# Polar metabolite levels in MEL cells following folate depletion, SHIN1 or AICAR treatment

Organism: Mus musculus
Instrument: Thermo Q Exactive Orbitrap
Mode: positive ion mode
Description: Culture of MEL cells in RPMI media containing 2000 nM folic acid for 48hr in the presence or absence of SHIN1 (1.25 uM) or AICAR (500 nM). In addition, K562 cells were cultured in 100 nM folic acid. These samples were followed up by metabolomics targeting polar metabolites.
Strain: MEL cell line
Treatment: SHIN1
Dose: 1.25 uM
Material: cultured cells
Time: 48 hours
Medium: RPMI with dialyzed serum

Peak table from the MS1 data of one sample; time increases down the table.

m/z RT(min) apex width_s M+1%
242.064 3.68 8.0e5 17 -
160.108 3.68 6.0e5 13 -
205.035 3.68 5.9e5 6 -
82.053 3.68 5.2e5 16 -
222.061 3.68 3.9e5 14 -
648.629 3.68 3.1e5 23 -
304.145 3.68 2.8e5 13 -
352.088 3.68 2.8e5 7 -
126.055 3.70 1.0e6 14 -
157.078 3.70 7.1e5 14 -
216.020 3.70 6.4e5 14 -
299.135 3.70 6.4e5 9 -
317.098 3.70 4.4e5 35 -
301.056 3.70 3.7e5 4 -
221.085 3.70 3.1e5 16 -
189.104 3.70 2.5e5 9 -
306.145 3.70 2.3e5 9 -
232.155 3.73 9.4e5 20 -
188.092 3.73 3.5e5 19 -
348.064 3.73 3.4e5 16 -
339.032 3.73 2.2e5 16 -
318.082 3.75 1.9e6 31 -
414.105 3.75 1.6e6 4 -
340.105 3.75 1.5e6 4 -
319.114 3.75 1.4e6 23 14
312.110 3.75 1.2e6 3 2
371.126 3.75 1.2e6 3 -
319.084 3.75 1.2e6 3 24
396.131 3.75 1.1e6 4 -
305.142 3.75 1.1e6 13 -
331.081 3.75 1.0e6 4 -
285.072 3.75 9.7e5 3 -
280.103 3.75 9.2e5 35 -
114.077 3.75 9.1e5 13 -
338.125 3.75 8.4e5 3 -
409.115 3.75 8.3e5 4 -
366.120 3.75 8.0e5 4 -
288.119 3.75 7.8e5 4 -
345.110 3.75 7.6e5 4 -
303.119 3.75 7.3e5 4 -
191.049 3.75 7.2e5 13 -
257.094 3.75 6.7e5 10 -
289.103 3.75 6.6e5 30 -
298.108 3.75 6.4e5 4 -
294.099 3.75 6.4e5 4 -
426.105 3.75 6.0e5 4 -
327.099 3.75 6.0e5 4 -
113.085 3.75 6.0e5 13 -
291.089 3.75 5.8e5 4 -
367.104 3.75 5.5e5 4 -
233.121 3.75 5.5e5 11 -
329.116 3.75 4.7e5 10 -
413.110 3.75 4.2e5 4 -
253.067 3.75 4.2e5 4 -
442.100 3.75 4.1e5 4 -
304.066 3.75 4.1e5 13 -
296.098 3.75 4.1e5 4 -
463.137 3.75 4.0e5 3 -
274.054 3.75 3.9e5 4 -
277.073 3.75 3.9e5 4 -
264.108 3.75 3.6e5 4 -
378.084 3.75 3.6e5 4 -
428.155 3.75 3.5e5 3 -
315.082 3.75 3.4e5 10 -
291.069 3.75 3.4e5 4 -
126.066 3.75 3.4e5 10 -
337.131 3.75 3.3e5 11 -
185.026 3.75 3.1e5 9 -
324.093 3.75 3.1e5 7 -
341.096 3.75 2.8e5 7 -
380.100 3.75 2.8e5 4 -
525.138 3.75 2.7e5 3 -
357.110 3.75 2.6e5 4 -
297.108 3.75 2.4e5 21 -
317.114 3.75 2.3e5 11 -
393.289 3.75 2.3e5 6 -
300.055 3.75 2.3e5 4 -
438.380 3.75 2.3e5 4 -
203.075 3.75 2.2e5 6 -
403.066 3.75 2.2e5 4 -
403.116 3.75 2.2e5 4 -
152.071 3.78 8.0e5 13 -
81.045 3.78 4.2e5 21 -
200.056 3.78 3.9e5 47 -
377.146 3.78 3.4e5 14 -
123.041 3.78 2.7e5 13 -
124.087 3.78 2.2e5 14 -
364.088 3.80 2.1e6 20 13
99.055 3.80 1.1e6 11 -
118.050 3.80 1.1e6 26 -
303.082 3.80 8.5e5 17 16
260.124 3.80 7.9e5 20 -
369.043 3.80 6.2e5 19 8
417.065 3.80 4.3e5 11 -
180.078 3.80 3.4e5 6 -
273.108 3.80 3.1e5 9 -
261.121 3.80 2.6e5 4 -
450.125 3.80 2.2e5 9 -
267.050 3.82 2.0e6 31 -
211.072 3.82 4.4e5 20 -
